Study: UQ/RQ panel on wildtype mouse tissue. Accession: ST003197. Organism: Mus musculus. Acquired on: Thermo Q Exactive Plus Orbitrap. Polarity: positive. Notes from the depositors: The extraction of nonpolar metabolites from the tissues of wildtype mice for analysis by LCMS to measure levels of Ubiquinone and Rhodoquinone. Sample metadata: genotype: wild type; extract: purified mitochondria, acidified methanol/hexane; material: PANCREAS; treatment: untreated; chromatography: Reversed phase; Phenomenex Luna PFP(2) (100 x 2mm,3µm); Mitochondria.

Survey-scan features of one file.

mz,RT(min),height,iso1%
982.482,9.79,2.6e4,-
666.362,9.79,3.1e4,-
743.549,9.79,4.9e4,-
901.550,9.79,4.2e4,-
967.390,9.79,3.8e4,-
863.578,9.79,3.2e4,-
919.501,9.79,2.9e4,-
991.406,9.79,2.7e4,-
831.441,9.79,2.6e4,-
868.006,9.79,2.2e4,-
917.459,9.80,7.2e4,-
974.447,9.80,5.2e4,82
926.504,9.80,4.6e4,-
934.522,9.80,2.9e4,-
933.520,9.80,2.8e4,-
924.487,9.80,2.5e4,-
863.432,9.80,2.4e4,-
607.509,9.80,4.5e4,-
952.774,9.80,3.1e4,-
645.546,9.80,2.3e4,-
940.475,9.80,8.3e4,-
990.472,9.80,4.0e4,-
815.543,9.80,3.7e4,-
863.561,9.80,3.6e4,-
883.535,9.80,5.3e4,-
989.433,9.80,3.2e4,-
819.606,9.80,2.2e4,-
797.591,9.81,4.8e4,-
861.438,9.81,4.2e4,-
830.427,9.81,4.1e4,-
928.427,9.81,3.5e4,-
903.557,9.81,3.5e4,-
851.472,9.81,3.5e4,-
977.442,9.81,3.0e4,-
792.661,9.81,5.5e4,-
938.463,9.81,4.9e4,-
889.441,9.81,3.9e4,-
804.447,9.81,3.9e4,-
815.408,9.81,2.7e4,-
866.643,9.81,2.5e4,-
866.004,9.81,2.2e4,-
655.564,9.81,7.7e4,-
826.676,9.81,3.7e4,-
935.470,9.81,3.6e4,93
833.591,9.81,2.2e4,-
850.467,9.81,5.3e4,-
988.469,9.81,4.3e4,-
711.515,9.81,4.2e4,-
918.474,9.81,3.3e4,-
819.592,9.81,3.1e4,-
820.568,9.81,2.4e4,-
774.544,9.82,5.8e4,-
937.460,9.82,4.7e4,-
864.604,9.82,3.8e4,-
907.446,9.82,3.6e4,72
793.679,9.82,3.1e4,-
978.457,9.82,2.6e4,-
905.449,9.82,2.5e4,-
656.569,9.82,4.0e4,-
947.410,9.82,3.5e4,-
966.498,9.82,7.5e4,-
967.485,9.82,3.6e4,-
929.420,9.82,3.6e4,-
804.570,9.82,3.4e4,-
861.428,9.82,2.6e4,-
852.488,9.82,4.2e4,-
869.462,9.82,3.1e4,-
631.558,9.82,2.4e4,-
954.465,9.82,2.3e4,-
878.530,9.82,8.3e4,-
996.518,9.82,8.1e4,54
911.553,9.82,6.3e4,-
969.505,9.82,5.4e4,-
912.420,9.82,4.6e4,-
932.459,9.82,3.9e4,-
964.487,9.82,2.9e4,-
991.455,9.82,2.6e4,-
936.482,9.83,2.9e4,-
965.396,9.83,2.7e4,-
834.504,9.83,2.5e4,-
983.303,9.83,2.2e4,-
970.509,9.83,6.0e4,-
992.505,9.83,4.0e4,-
851.464,9.83,3.5e4,-
836.215,9.83,3.4e4,-
884.548,9.83,3.2e4,-
861.433,9.83,3.0e4,-
790.298,9.83,3.0e4,-
812.405,9.83,2.8e4,53
842.572,9.83,7.1e4,-
926.433,9.83,6.5e4,-
832.577,9.83,3.8e4,-
918.491,9.83,3.1e4,-
928.434,9.84,3.9e4,-
937.466,9.84,3.5e4,-
949.432,9.84,3.4e4,-
998.531,9.84,2.7e4,-
939.477,9.84,7.8e4,-
865.457,9.84,4.0e4,-
929.593,9.84,2.2e4,-
822.432,9.84,5.7e4,-
865.610,9.84,3.7e4,-
979.466,9.84,2.5e4,-
824.462,9.84,2.5e4,-
879.529,9.84,5.3e4,-
842.430,9.84,4.8e4,-
819.598,9.84,3.8e4,-
868.452,9.84,3.0e4,-
654.550,9.84,2.9e4,-
965.492,9.84,2.3e4,-
827.683,9.84,2.3e4,-
803.455,9.85,5.2e4,-
900.552,9.85,4.6e4,-
870.468,9.85,2.6e4,-
967.495,9.85,2.4e4,-
917.474,9.85,5.6e4,-
833.429,9.85,4.4e4,-
872.460,9.85,4.3e4,-
938.475,9.85,3.9e4,-
867.448,9.85,3.6e4,-
826.684,9.85,3.4e4,-
978.478,9.85,3.3e4,-
998.512,9.85,2.8e4,-
980.477,9.85,2.4e4,-
947.564,9.85,2.2e4,-
829.500,9.85,3.7e4,-
923.495,9.85,2.6e4,-
893.649,9.85,2.5e4,-
838.432,9.86,5.0e4,-
631.549,9.86,3.3e4,-
866.634,9.86,2.4e4,-
799.550,9.86,2.3e4,-
853.490,9.86,3.6e4,-
864.614,9.86,3.4e4,-
870.453,9.86,3.1e4,-
825.461,9.86,2.2e4,-
776.552,9.86,5.5e4,-
927.439,9.86,4.7e4,-
903.569,9.86,4.2e4,-
937.451,9.86,3.7e4,-
823.446,9.86,2.6e4,-
866.443,9.86,5.3e4,-
883.534,9.86,4.0e4,-
929.444,9.86,2.2e4,-
817.547,9.87,2.5e4,-
730.560,9.87,2.5e4,-
978.466,9.87,2.7e4,-
826.688,9.87,2.8e4,-
802.462,9.87,6.2e4,-
865.429,9.88,4.8e4,-
775.548,9.88,4.3e4,-
938.463,9.88,2.8e4,-
933.537,9.88,2.3e4,-
915.459,9.88,7.2e4,-
817.654,9.88,6.4e4,-
864.599,9.88,3.3e4,-
876.407,9.88,3.0e4,-
946.543,9.88,2.7e4,-
631.550,9.88,2.6e4,-
990.455,9.89,2.3e4,-
822.442,9.89,4.8e4,-
907.615,9.89,3.7e4,-
790.297,9.89,2.4e4,-
754.566,9.89,4.4e4,-
824.446,9.89,3.7e4,-
844.610,9.89,3.6e4,-
988.459,9.89,2.3e4,-
720.574,9.89,3.7e4,-
995.535,9.89,2.5e4,-
834.500,9.90,3.2e4,-
975.438,9.90,2.9e4,-
819.592,9.90,4.0e4,-
927.426,9.90,2.9e4,80
832.428,9.90,5.3e4,-
883.555,9.90,4.1e4,-
995.516,9.90,2.3e4,-
846.617,9.90,2.2e4,-
730.567,9.91,3.5e4,-
852.530,9.91,2.7e4,-
873.468,9.91,2.3e4,-
866.459,9.91,4.9e4,-
945.474,9.91,3.2e4,-
944.491,9.91,7.2e4,-
865.609,9.91,2.7e4,-
826.677,9.91,2.5e4,-
820.583,9.91,2.2e4,-
843.441,9.92,3.7e4,-
931.472,9.92,3.3e4,-
868.465,9.92,2.6e4,-
929.587,9.92,2.4e4,-
864.431,9.92,8.3e4,-
831.415,9.92,5.8e4,-
776.546,9.92,5.3e4,-
631.550,9.92,3.3e4,-
861.562,9.92,5.2e4,-
764.815,9.92,4.4e4,-
934.531,9.92,2.7e4,-
927.451,9.92,2.7e4,-
704.569,9.93,2.6e4,35
778.461,9.93,2.2e4,-
607.494,9.93,3.7e4,-
931.505,9.93,3.5e4,-
876.415,9.93,2.2e4,-
903.567,9.94,4.3e4,-
931.491,9.94,4.0e4,-
736.566,9.94,3.7e4,-
840.438,9.94,6.5e4,-
882.499,9.94,5.3e4,-
865.590,9.94,2.4e4,-
923.502,9.94,2.4e4,-
800.661,9.94,2.2e4,-
820.434,9.94,4.5e4,-
945.488,9.94,3.7e4,-
826.678,9.94,2.7e4,-
835.530,9.95,2.9e4,-
886.552,9.95,5.8e4,-
864.593,9.95,3.3e4,-
826.691,9.95,2.6e4,-
720.569,9.95,3.8e4,-
970.490,9.95,2.5e4,-
878.553,9.95,6.0e4,-
824.455,9.95,3.6e4,-
835.544,9.96,2.2e4,-
832.587,9.96,3.6e4,49
870.447,9.96,2.6e4,-
817.546,9.96,2.6e4,-
866.608,9.96,2.4e4,-
880.607,9.96,3.2e4,-
864.608,9.96,3.0e4,-
972.464,9.96,2.2e4,-
932.488,9.97,2.3e4,-
969.491,9.97,2.2e4,-
720.574,9.97,3.3e4,-
945.467,9.97,3.1e4,-
865.604,9.97,2.9e4,-
872.464,9.97,2.9e4,-
923.495,9.97,2.4e4,-
903.595,9.97,6.0e4,-
704.572,9.97,3.0e4,-
607.509,9.97,2.9e4,-
631.550,9.97,2.7e4,-
760.219,9.97,2.5e4,-
882.492,9.97,4.8e4,-
819.576,9.98,3.6e4,-
802.464,9.98,6.0e4,-
891.619,9.98,6.5e4,-
903.569,9.98,4.8e4,-
820.435,9.98,4.4e4,-
842.450,9.98,3.1e4,-
778.462,9.98,2.6e4,65
824.448,9.99,3.0e4,-
740.302,9.99,2.8e4,-
817.548,9.99,2.5e4,-
835.529,9.99,4.9e4,-
896.473,9.99,3.6e4,-
821.444,9.99,2.4e4,-
794.443,10.00,2.4e4,-
912.582,10.00,3.1e4,-
815.525,10.01,4.7e4,-
862.427,10.01,2.9e4,66
803.456,10.01,2.3e4,-
918.552,10.01,5.5e4,-
870.428,10.01,3.7e4,-
778.582,10.01,2.6e4,-
869.592,10.01,2.3e4,-
861.552,10.01,8.3e4,-
829.560,10.01,5.2e4,-
773.515,10.01,3.4e4,-
948.563,10.01,2.3e4,-
913.437,10.01,5.3e4,-
954.423,10.01,2.5e4,-
798.549,10.01,2.4e4,-
866.439,10.02,6.1e4,-
922.723,10.02,5.5e4,56
844.446,10.02,4.5e4,-
912.437,10.02,4.4e4,-
965.494,10.02,2.9e4,-
989.483,10.02,2.7e4,61
868.451,10.02,2.6e4,-
980.436,10.02,2.6e4,-
886.416,10.02,2.5e4,-
857.522,10.02,5.1e4,-
879.587,10.02,4.5e4,-
999.519,10.02,2.3e4,-
938.429,10.02,2.2e4,-
961.449,10.02,2.4e4,-
884.540,10.03,6.3e4,-
866.451,10.03,5.8e4,-
934.581,10.03,4.3e4,-
970.472,10.03,3.7e4,88
864.444,10.03,3.7e4,-
928.432,10.03,2.4e4,-
869.457,10.03,2.2e4,-
960.425,10.03,2.2e4,-
902.480,10.03,7.2e4,-
852.437,10.03,6.2e4,53
842.422,10.03,4.2e4,-
872.537,10.03,4.0e4,62
929.497,10.03,5.1e4,-
856.509,10.03,4.6e4,-
971.486,10.03,4.0e4,-
852.580,10.03,3.7e4,-
919.525,10.04,2.8e4,-
868.595,10.04,2.2e4,-
865.442,10.04,2.2e4,-
830.568,10.04,3.9e4,-
854.575,10.04,2.5e4,-
916.463,10.04,2.3e4,-
619.310,10.04,3.3e4,29
954.431,10.04,2.2e4,-
920.578,10.04,6.3e4,-
912.598,10.04,5.7e4,41
809.613,10.05,7.8e4,-
944.547,10.05,3.4e4,-
956.508,10.05,2.4e4,-
832.240,10.05,2.3e4,-
886.549,10.05,7.0e4,-
891.637,10.05,6.4e4,-
829.546,10.05,4.6e4,-
948.554,10.05,2.7e4,-
815.548,10.05,3.1e4,-
832.573,10.05,6.0e4,-
928.586,10.05,4.1e4,-
934.550,10.05,3.3e4,-
720.582,10.05,2.7e4,-
820.531,10.06,7.9e4,58
817.676,10.06,6.6e4,-
866.438,10.06,5.1e4,-
798.542,10.06,5.0e4,75
927.527,10.06,4.5e4,-
848.469,10.06,3.4e4,-
926.542,10.06,6.9e4,-
896.473,10.06,3.8e4,-
962.560,10.06,3.0e4,-
899.492,10.06,2.2e4,-
800.567,10.06,7.2e4,47
829.505,10.06,5.7e4,-
854.595,10.06,3.2e4,-
824.598,10.06,2.3e4,-
631.558,10.06,2.7e4,-
800.447,10.07,3.2e4,-
934.538,10.07,2.5e4,-
928.583,10.07,4.3e4,57
898.483,10.07,3.7e4,-
892.470,10.07,3.5e4,-
940.516,10.07,2.8e4,-
803.466,10.07,7.0e4,-
850.474,10.07,4.9e4,54
824.461,10.07,4.7e4,-
923.503,10.07,3.6e4,-
817.544,10.07,3.1e4,-
631.549,10.07,2.5e4,-
875.496,10.07,6.6e4,-
864.602,10.07,3.2e4,-
867.447,10.07,2.6e4,-
792.664,10.07,2.3e4,-
945.486,10.08,2.6e4,-
848.448,10.08,3.9e4,-
854.589,10.08,2.6e4,-
772.526,10.08,5.7e4,-
797.584,10.08,3.3e4,-
892.642,10.08,4.7e4,-
843.449,10.08,2.4e4,-
932.515,10.08,2.3e4,-
846.450,10.09,2.9e4,-
844.460,10.09,5.2e4,-
822.429,10.09,3.0e4,-
720.575,10.09,3.7e4,-
893.466,10.09,3.3e4,-
795.445,10.09,2.6e4,-
864.423,10.09,4.2e4,-
879.560,10.09,2.3e4,-
800.556,10.09,2.2e4,-
866.630,10.10,2.3e4,-
862.418,10.10,2.2e4,-
828.508,10.10,6.5e4,-
794.426,10.10,3.8e4,-
851.489,10.10,2.3e4,-
886.572,10.10,7.0e4,-
865.596,10.10,3.2e4,-
894.472,10.11,3.2e4,-
849.462,10.11,3.0e4,-
880.603,10.11,4.7e4,-
832.257,10.11,3.3e4,-
884.531,10.11,3.2e4,-
865.589,10.11,2.9e4,-
865.422,10.11,2.5e4,-
631.551,10.11,2.3e4,-
778.454,10.11,6.5e4,-
736.558,10.12,4.9e4,-
891.455,10.12,4.5e4,-
740.797,10.12,5.0e4,-
914.454,10.12,3.1e4,-
931.512,10.12,3.0e4,-
832.433,10.12,2.4e4,-
796.440,10.12,2.2e4,-
817.654,10.12,6.5e4,-
907.510,10.12,4.1e4,-
944.484,10.12,3.4e4,-
841.441,10.12,3.4e4,-
